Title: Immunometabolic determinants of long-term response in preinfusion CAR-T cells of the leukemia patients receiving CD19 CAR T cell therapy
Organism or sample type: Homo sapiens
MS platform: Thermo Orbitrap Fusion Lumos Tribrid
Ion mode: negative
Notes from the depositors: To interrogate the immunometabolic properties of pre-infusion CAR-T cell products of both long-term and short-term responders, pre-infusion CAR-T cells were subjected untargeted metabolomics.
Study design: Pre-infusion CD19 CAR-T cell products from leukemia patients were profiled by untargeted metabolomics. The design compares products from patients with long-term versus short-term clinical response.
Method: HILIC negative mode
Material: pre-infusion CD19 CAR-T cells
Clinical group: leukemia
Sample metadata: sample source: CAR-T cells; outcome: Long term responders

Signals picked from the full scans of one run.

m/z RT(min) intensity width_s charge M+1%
442.004 9.01 3.0e4 6 - -
111.009 9.02 2.8e5 18 - -
88.004 9.02 2.0e5 6 - -
106.041 9.02 1.7e5 4 - -
109.041 9.02 1.0e5 120 - -
173.009 9.02 5.1e4 14 - -
88.040 9.02 4.5e4 9 - -
201.352 9.02 4.1e4 4 - -
107.036 9.02 2.7e4 14 - -
330.902 9.02 2.5e4 6 - -
191.028 9.03 2.5e4 9 - -
202.099 9.04 1.7e5 2 - -
456.847 9.04 7.2e4 4 - -
460.028 9.04 6.0e4 4 - -
482.010 9.04 4.9e4 4 - -
554.823 9.04 4.9e4 4 - -
298.932 9.04 4.8e4 8 - -
260.976 9.04 4.5e4 6 - -
384.033 9.04 3.8e4 4 - -
195.054 9.04 3.2e4 13 - -
168.991 9.04 3.1e4 8 - -
128.035 9.05 1.7e5 2 - -
124.122 9.05 1.6e5 4 - -
113.021 9.05 1.3e5 7 - -
238.911 9.05 2.7e4 6 - -
114.028 9.08 1.6e5 4 - -
91.030 9.08 1.4e5 11 - -
325.078 9.08 1.1e5 4 - -
202.474 9.08 9.5e4 2 - -
357.000 9.08 6.4e4 5 - -
166.975 9.08 4.4e4 7 - -
429.058 9.08 2.8e4 6 - -
423.055 9.08 2.6e4 3 - -
88.004 9.09 2.5e5 12 - -
98.025 9.09 2.1e5 4 - -
87.009 9.09 2.0e5 46 - -
128.035 9.09 1.9e5 22 - -
116.035 9.09 1.3e5 7 - -
83.025 9.09 1.1e5 22 - -
202.102 9.09 1.1e5 5 - -
201.683 9.09 1.0e5 7 - -
102.020 9.09 8.5e4 53 - -
193.024 9.09 5.3e4 36 - -
378.981 9.09 4.0e4 5 - -
134.036 9.09 3.2e4 22 - -
106.041 9.10 1.5e5 4 - -
577.004 9.10 2.6e4 6 - -
114.028 9.11 1.8e5 2 - -
115.040 9.11 1.8e5 13 - -
121.030 9.11 1.5e5 24 - -
201.685 9.11 1.1e5 9 - -
575.040 9.11 5.3e4 7 - -
111.009 9.12 2.8e5 2 - -
202.058 9.12 2.4e5 8 - -
202.054 9.12 2.2e5 7 - -
479.027 9.12 2.1e5 8 1 16
202.096 9.12 2.1e5 4 - -
379.086 9.12 1.9e5 7 1 14
113.021 9.12 1.4e5 6 - -
737.198 9.12 1.4e5 4 1 31
95.025 9.12 1.4e5 7 - -
202.099 9.12 1.2e5 4 - -
439.107 9.12 1.2e5 6 - -
201.352 9.12 9.4e4 3 - -
201.071 9.12 9.2e4 6 - -
617.135 9.12 8.8e4 5 - -
202.809 9.12 8.5e4 3 - -
89.814 9.12 6.7e4 5 - -
89.276 9.12 4.8e4 6 - -
89.278 9.12 3.9e4 5 - -
723.202 9.12 3.8e4 7 - -
212.971 9.12 3.6e4 7 - -
553.058 9.12 3.1e4 4 - -
133.002 9.12 2.7e4 7 - -
279.376 9.12 2.6e4 7 - -
140.012 9.14 1.2e5 5 - -
260.026 9.14 3.0e4 11 - -
497.037 9.14 2.7e4 5 - -
355.089 9.15 2.4e5 6 1 19
106.041 9.15 2.3e5 6 - -
114.020 9.15 1.1e5 36 - -
202.036 9.15 7.2e4 4 - -
399.060 9.15 5.4e4 5 - -
415.109 9.15 4.4e4 2 - -
202.125 9.15 3.6e4 5 - -
371.083 9.15 3.2e4 5 - -
100.004 9.16 1.1e5 14 - -
289.033 9.16 7.2e4 7 - -
597.022 9.16 7.2e4 9 - -
310.957 9.16 3.0e4 4 - -
85.004 9.17 2.8e5 3 - -
112.999 9.17 2.4e5 17 - -
114.028 9.17 1.7e5 5 1 8
111.009 9.18 2.6e5 4 - -
124.122 9.18 1.5e5 20 - -
116.035 9.18 1.0e5 42 - -
232.952 9.18 4.9e4 8 - -
73.029 9.19 2.7e5 13 - -
173.104 9.19 1.9e5 6 - -
194.039 9.19 1.8e5 54 - -
113.021 9.19 1.3e5 3 - -
202.475 9.19 1.3e5 2 - -
178.293 9.19 7.1e4 3 - -
131.083 9.19 4.5e4 9 - -
325.035 9.19 3.8e4 3 - -
195.034 9.19 3.6e4 34 - -
157.014 9.19 2.9e4 5 - -
726.035 9.19 2.5e4 3 - -
217.989 9.19 2.5e4 11 - -
252.924 9.20 2.8e5 14 - -
333.059 9.20 2.6e5 4 1 12
140.012 9.20 2.5e5 14 - -
312.891 9.20 1.6e5 2 - -
314.880 9.20 1.3e5 9 - -
276.895 9.20 7.1e4 18 - -
237.989 9.20 6.7e4 11 - -
294.881 9.20 6.1e4 2 - -
372.858 9.20 5.8e4 3 - -
390.869 9.20 5.2e4 2 - -
330.902 9.20 5.1e4 2 - -
374.846 9.20 5.0e4 2 - -
259.971 9.20 4.7e4 14 - -
173.958 9.20 3.2e4 4 - -
202.074 9.20 3.2e4 7 - -
253.924 9.20 3.1e4 5 - -
310.902 9.20 2.9e4 3 - -
236.978 9.20 2.9e4 11 - -
176.028 9.20 2.8e4 19 - -
194.937 9.20 2.7e4 4 - -
318.877 9.20 2.6e4 12 - -
290.968 9.20 2.5e4 4 - -
184.986 9.21 5.1e4 10 - -
302.534 9.21 4.3e4 5 - -
628.058 9.21 3.9e4 5 - -
201.352 9.23 4.2e4 4 - -
467.035 9.23 2.9e4 4 - -
184.986 9.24 5.1e4 10 - -
145.098 9.24 4.6e4 8 - -
480.184 9.24 2.5e4 4 - -
111.009 9.25 2.5e5 33 - -
445.053 9.25 2.5e5 4 1 13
113.021 9.25 1.4e5 7 - -
195.036 9.25 3.3e4 6 - -
322.045 9.25 3.1e4 5 - -
202.027 9.25 2.5e4 4 - -
265.929 9.25 2.7e4 37 - -
198.918 9.28 1.7e5 28 - -
114.028 9.28 1.6e5 6 - -
320.063 9.28 8.8e4 3 - -
613.141 9.28 5.7e4 4 - -
201.026 9.28 5.1e4 17 - -
98.974 9.28 3.3e4 5 - -
85.004 9.29 2.4e5 3 - -
314.906 9.29 1.5e5 19 - -
337.083 9.29 6.2e4 3 - -
302.052 9.29 5.8e4 4 - -
292.892 9.29 4.6e4 23 - -
434.864 9.29 3.7e4 16 - -
111.020 9.30 2.4e5 7 - -
98.025 9.30 1.5e5 21 - -
336.888 9.30 1.3e5 22 - -
168.043 9.30 5.1e4 22 - -
112.937 9.30 4.5e4 4 - -
202.053 9.30 3.7e4 6 - -
298.932 9.30 3.6e4 34 - -
412.883 9.30 3.6e4 19 - -
280.036 9.30 3.2e4 19 - -
426.023 9.30 3.2e4 19 - -
356.862 9.30 3.1e4 11 - -
456.846 9.30 3.1e4 31 - -
195.037 9.30 3.0e4 19 - -
235.913 9.30 2.8e4 18 - -
232.925 9.31 1.7e5 31 - -
233.924 9.31 2.6e4 31 - -
258.950 9.32 2.8e4 19 - -
78.962 9.33 5.5e4 11 - -
201.352 9.33 3.5e4 5 - -
201.685 9.34 8.0e4 3 - -
275.089 9.34 4.2e4 4 - -
202.474 9.34 4.1e4 6 - -
202.112 9.34 2.5e4 7 - -
196.977 9.34 2.5e4 5 - -
131.035 9.35 4.2e4 2 - -
114.028 9.37 1.3e5 3 - -
587.031 9.37 3.3e4 4 - -
178.963 9.37 2.6e4 6 - -
194.928 9.38 2.2e5 3 - -
98.956 9.38 1.7e5 5 - -
194.937 9.38 1.5e5 6 - -
174.938 9.38 1.1e5 6 - -
455.072 9.38 6.7e4 4 - -
299.019 9.38 3.8e4 27 - -
254.904 9.38 3.5e4 4 - -
252.942 9.38 3.0e4 4 - -
265.919 9.38 2.8e4 5 - -
97.959 9.38 2.7e4 6 - -
202.090 9.39 1.7e5 3 - -
216.919 9.39 1.1e5 4 - -
100.004 9.39 9.2e4 8 - -
79.957 9.39 4.5e4 5 - -
